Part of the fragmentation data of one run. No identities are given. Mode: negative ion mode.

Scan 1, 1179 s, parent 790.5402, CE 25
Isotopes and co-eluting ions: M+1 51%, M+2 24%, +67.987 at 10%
95.099;11 103.965;13 110.948;11 168.057;16
255.232;13 283.236;20 283.265;56 301.205;49
301.248;25 319.319;12 327.232;100 366.670;12
374.115;12 480.309;22 712.143;14 790.546;64

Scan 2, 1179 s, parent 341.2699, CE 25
75.007;100 98.881;16 127.914;13 168.069;14
239.040;26 281.087;56 283.264;34 297.243;55
301.238;47 325.842;14 341.272;31

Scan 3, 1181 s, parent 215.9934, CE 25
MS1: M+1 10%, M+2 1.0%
125.872;1 144.008;2 157.863;1 215.993;100

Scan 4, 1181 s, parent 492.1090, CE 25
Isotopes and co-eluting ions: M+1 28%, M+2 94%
86.067;2 101.096;2 117.068;2 220.853;18
456.059;4 456.132;100 492.108;40

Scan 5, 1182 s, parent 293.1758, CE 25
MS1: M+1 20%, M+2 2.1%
125.118;2 192.116;2 193.159;14 208.064;12
220.146;18 221.154;73 236.105;100 236.133;2
249.187;8 249.217;1 272.718;1 293.178;69

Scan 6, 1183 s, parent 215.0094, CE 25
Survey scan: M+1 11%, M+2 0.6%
182.859;1 215.009;100

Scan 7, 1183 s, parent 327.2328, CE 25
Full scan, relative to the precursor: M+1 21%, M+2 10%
75.008;37 178.991;25 229.195;34 283.242;100

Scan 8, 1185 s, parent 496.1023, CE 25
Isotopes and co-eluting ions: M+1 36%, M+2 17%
139.823;10 168.041;10 178.864;10 222.849;22
224.847;17 228.229;14 264.851;11 272.013;10
276.976;10 458.129;100 460.128;77 476.098;12
496.102;88

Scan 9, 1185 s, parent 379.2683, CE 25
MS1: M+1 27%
96.993;31 110.933;41 139.369;30 269.645;30
301.207;100

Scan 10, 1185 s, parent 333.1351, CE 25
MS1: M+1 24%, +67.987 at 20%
78.669;9 80.632;9 87.652;10 96.755;10
131.265;9 188.366;8 242.822;12 265.148;100
280.491;10

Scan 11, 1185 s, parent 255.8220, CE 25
112.985;3 217.849;2 219.845;100 219.950;3
255.822;7

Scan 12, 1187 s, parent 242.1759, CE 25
80.985;5 144.994;5 156.981;5 160.842;26
162.839;28 181.159;5 186.829;5 225.149;15
230.044;7 242.176;100

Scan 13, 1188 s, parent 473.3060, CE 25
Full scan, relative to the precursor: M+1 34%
92.914;11 137.100;12 156.063;14 301.212;46
313.881;15 473.303;100

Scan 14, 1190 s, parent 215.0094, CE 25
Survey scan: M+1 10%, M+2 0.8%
182.859;1 215.009;100

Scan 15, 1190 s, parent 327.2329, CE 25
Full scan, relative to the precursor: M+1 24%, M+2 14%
75.007;95 110.948;45 197.241;37 283.243;100
301.229;63

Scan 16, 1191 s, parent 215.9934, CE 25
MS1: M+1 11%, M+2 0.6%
125.872;1 144.008;2 157.863;1 215.993;100

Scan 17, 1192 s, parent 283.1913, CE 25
196.246;32 221.191;46 227.130;100 239.202;75
240.871;79 255.144;35 265.180;91

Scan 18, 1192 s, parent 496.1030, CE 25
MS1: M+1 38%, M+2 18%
92.964;13 123.910;12 222.849;13 227.149;12
301.199;18 301.235;29 354.681;11 357.668;11
409.663;12 442.874;12 458.131;100 460.128;63
496.102;84

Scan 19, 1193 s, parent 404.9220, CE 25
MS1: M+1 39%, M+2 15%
82.371;51 89.201;47 128.541;47 202.927;100
318.083;53

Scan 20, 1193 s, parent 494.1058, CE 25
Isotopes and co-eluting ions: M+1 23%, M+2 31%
184.215;4 220.852;11 222.850;21 301.201;7
301.238;8 456.132;52 458.129;100 466.247;4
494.106;64

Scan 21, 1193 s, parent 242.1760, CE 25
113.925;9 114.919;5 160.841;28 162.838;25
225.150;15 242.176;100

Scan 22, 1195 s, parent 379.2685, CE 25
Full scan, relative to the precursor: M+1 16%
144.907;57 187.210;56 256.015;56 301.228;100

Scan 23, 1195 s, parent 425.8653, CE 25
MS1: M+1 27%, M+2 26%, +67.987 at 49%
102.956;27 175.879;25 221.903;100 301.208;54
301.244;49

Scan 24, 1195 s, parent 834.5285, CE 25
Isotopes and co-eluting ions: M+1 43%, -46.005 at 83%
110.948;30 156.918;33 168.067;26 227.202;97
240.150;33 283.265;94 303.234;100 766.537;49

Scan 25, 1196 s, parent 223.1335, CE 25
110.938;9 146.898;38 156.803;8 161.885;63
162.892;100 176.836;34 179.072;18 179.107;24
181.123;15 190.888;84 197.060;9 223.134;91

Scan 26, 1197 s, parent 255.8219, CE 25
112.985;2 217.850;2 219.845;100 219.950;2
255.822;8

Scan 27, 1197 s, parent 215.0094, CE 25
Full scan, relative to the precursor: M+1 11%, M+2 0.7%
182.858;1 215.009;100

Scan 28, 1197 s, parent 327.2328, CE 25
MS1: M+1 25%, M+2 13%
75.007;43 283.242;100 301.197;25 301.232;47

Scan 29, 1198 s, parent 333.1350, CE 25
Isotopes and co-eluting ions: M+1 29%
153.820;8 229.213;9 242.823;12 265.148;100
301.225;10 331.027;9

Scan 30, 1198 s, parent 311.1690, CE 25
75.008;15 110.951;13 149.096;37 278.917;48
293.212;51 301.221;25 311.166;100

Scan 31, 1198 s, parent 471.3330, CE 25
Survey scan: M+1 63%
87.111;89 106.020;81 227.202;100 233.103;93
434.115;92

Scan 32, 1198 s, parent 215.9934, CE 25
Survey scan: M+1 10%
125.873;1 144.008;2 157.862;1 215.993;100

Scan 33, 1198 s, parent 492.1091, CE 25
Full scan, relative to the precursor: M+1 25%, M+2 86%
126.868;2 220.853;24 456.132;100 492.108;39

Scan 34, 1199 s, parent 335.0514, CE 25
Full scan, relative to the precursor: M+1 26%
110.943;14 134.861;14 144.909;17 227.061;28
227.085;31 244.823;24 249.166;16 265.049;95
301.233;28 335.051;100

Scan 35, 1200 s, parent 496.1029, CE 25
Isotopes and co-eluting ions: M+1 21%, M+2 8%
93.864;15 110.942;14 222.850;23 227.741;16
301.233;26 458.131;100 460.126;91 496.104;59

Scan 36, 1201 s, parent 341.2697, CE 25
75.008;100 115.920;13 228.160;24 228.182;16
238.283;14 239.040;47 281.088;47 283.263;40
297.245;63 299.096;19 301.219;22 307.233;12

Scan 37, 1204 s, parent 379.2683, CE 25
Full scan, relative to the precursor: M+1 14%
113.921;37 241.079;39 301.220;100 323.131;38

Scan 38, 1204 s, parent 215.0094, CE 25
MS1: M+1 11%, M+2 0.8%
182.859;2 215.009;100

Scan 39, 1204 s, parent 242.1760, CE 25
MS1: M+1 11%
110.941;6 114.937;5 160.841;19 162.838;19
180.955;4 181.159;5 225.149;12 242.175;100

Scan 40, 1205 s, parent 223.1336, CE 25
92.020;8 111.020;8 146.897;44 161.885;53
162.893;100 164.835;7 176.836;23 179.070;9
179.107;22 181.122;23 190.887;67 223.133;59

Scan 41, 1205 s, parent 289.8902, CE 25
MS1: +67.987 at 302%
78.677;18 90.375;14 177.912;100 197.249;15
221.903;48

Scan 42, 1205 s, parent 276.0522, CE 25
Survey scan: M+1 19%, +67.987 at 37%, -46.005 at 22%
168.062;8 207.249;7 208.064;100 232.134;9

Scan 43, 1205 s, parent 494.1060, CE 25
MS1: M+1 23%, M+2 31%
103.849;5 118.004;4 220.854;10 221.903;5
222.849;19 301.220;14 316.079;4 456.131;46
458.129;100 494.105;64

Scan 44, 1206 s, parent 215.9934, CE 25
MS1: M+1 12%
125.872;1 144.008;2 157.862;1 215.993;100

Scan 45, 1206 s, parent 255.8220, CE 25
112.985;3 217.849;2 219.845;100 219.950;2
255.822;7

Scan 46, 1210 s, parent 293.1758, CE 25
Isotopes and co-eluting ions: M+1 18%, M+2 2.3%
127.075;2 193.159;16 207.136;2 208.065;11
220.146;17 221.129;2 221.154;76 230.153;2
236.077;3 236.105;100 236.133;3 249.186;9
293.178;65

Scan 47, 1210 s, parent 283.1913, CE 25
228.823;84 228.847;92 240.870;83 265.180;100

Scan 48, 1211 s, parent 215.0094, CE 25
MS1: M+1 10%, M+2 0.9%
182.859;2 215.009;100

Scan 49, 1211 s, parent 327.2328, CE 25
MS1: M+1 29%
75.008;44 96.037;42 117.142;32 138.118;36
190.979;34 278.958;49 283.243;100

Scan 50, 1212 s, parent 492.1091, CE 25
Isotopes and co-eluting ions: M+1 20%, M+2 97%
125.106;3 149.982;2 220.853;19 279.027;3
301.226;4 429.303;3 456.059;4 456.132;100
492.108;43

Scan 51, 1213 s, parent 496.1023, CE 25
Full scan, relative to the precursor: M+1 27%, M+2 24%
197.253;16 222.850;36 224.848;18 301.237;28
458.131;100 460.125;91 496.104;96

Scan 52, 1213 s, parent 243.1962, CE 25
162.839;12 167.824;8 171.102;11 174.956;22
181.158;18 225.149;30 229.137;11 243.199;100

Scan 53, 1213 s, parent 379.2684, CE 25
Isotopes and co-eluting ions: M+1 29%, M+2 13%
78.672;35 122.295;32 131.259;36 139.672;35
156.284;35 188.843;33 301.210;100 324.093;37

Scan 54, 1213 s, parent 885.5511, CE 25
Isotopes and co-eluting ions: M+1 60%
77.038;12 227.917;26 290.808;12 301.225;28
302.041;12 303.236;17 347.882;14 449.929;13
885.560;100

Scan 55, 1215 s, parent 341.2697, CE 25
75.008;100 115.920;19 197.240;15 222.841;29
239.042;40 281.088;42 283.264;38 297.245;60
301.236;14

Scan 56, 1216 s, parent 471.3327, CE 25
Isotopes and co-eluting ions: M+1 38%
88.072;65 205.846;74 291.986;80 301.216;100
386.994;92

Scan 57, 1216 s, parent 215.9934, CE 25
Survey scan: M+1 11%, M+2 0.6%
125.872;1 144.008;2 157.863;1 215.993;100

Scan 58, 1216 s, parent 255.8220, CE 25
112.984;4 217.849;2 219.845;100 219.950;3
255.822;8

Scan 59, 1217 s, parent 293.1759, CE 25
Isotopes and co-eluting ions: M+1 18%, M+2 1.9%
110.948;2 193.159;15 203.961;1 207.138;2
208.064;13 220.146;18 221.130;2 221.154;68
221.180;2 230.149;2 234.870;2 236.077;2
236.105;100 236.133;3 249.186;6 284.010;2
293.178;59

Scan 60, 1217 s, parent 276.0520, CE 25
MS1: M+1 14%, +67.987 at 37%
123.960;4 167.150;5 181.898;6 208.064;100
227.201;13

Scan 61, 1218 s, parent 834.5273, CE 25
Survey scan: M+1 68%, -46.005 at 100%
174.839;40 283.264;81 303.234;100 766.549;41

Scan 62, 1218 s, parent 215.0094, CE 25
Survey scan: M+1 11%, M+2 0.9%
182.859;1 215.009;100

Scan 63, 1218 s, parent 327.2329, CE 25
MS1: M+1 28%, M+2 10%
75.008;43 80.104;36 81.040;34 184.172;35
269.210;53 283.243;100

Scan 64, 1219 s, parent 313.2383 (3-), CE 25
75.008;100 180.965;4 228.514;6 255.204;6
255.232;27 268.008;4 269.212;10 280.917;45
281.919;12 301.218;6 303.927;4 313.238;86
357.632;4 454.471;4 713.259;4 728.297;4

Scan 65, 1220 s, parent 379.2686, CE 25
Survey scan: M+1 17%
110.943;62 159.824;46 295.212;44 301.197;90
301.236;100

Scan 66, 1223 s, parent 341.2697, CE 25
75.008;100 101.023;28 115.920;32 158.974;29
222.841;32 239.043;45 281.088;46 283.264;53
297.243;81 301.223;76 341.270;30

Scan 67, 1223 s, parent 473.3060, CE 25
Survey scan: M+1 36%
87.655;10 98.274;12 102.450;12 131.722;10
162.317;13 235.333;9 301.224;36 473.305;100

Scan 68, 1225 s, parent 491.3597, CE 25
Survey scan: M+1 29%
78.672;37 87.658;29 98.275;32 100.288;26
107.809;27 110.945;29 151.689;28 301.217;100
405.303;28

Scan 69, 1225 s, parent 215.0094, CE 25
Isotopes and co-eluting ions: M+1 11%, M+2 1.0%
214.961;1 214.971;1 215.009;100 215.048;1
215.058;1 215.127;1

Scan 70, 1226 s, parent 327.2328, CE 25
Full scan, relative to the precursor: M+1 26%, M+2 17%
129.084;23 283.243;84 295.795;24 301.231;70
327.228;100

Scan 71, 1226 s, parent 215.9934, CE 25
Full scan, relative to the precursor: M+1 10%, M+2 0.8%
144.008;2 157.863;1 215.993;100

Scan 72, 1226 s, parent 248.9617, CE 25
112.985;100 154.973;20

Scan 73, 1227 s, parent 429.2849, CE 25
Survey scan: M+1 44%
83.049;100 99.008;86 123.069;56 141.897;50
301.210;91 429.283;85

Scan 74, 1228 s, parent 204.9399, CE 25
113.023;9 131.034;2 135.022;1 160.989;2
161.023;3 161.060;4 162.893;100 177.018;2
204.940;68

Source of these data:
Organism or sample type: Mus musculus
Instrument: Thermo Q Exactive Plus Orbitrap
Run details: genotype: wild type; treatment: 24 h fasting, no NAC; method: negative mode, reversed phase C18; material: liver; chromatography: Reversed phase; ACQUITY UPLC CSH C18 (100 x 2.1mm,1.7um)
Title: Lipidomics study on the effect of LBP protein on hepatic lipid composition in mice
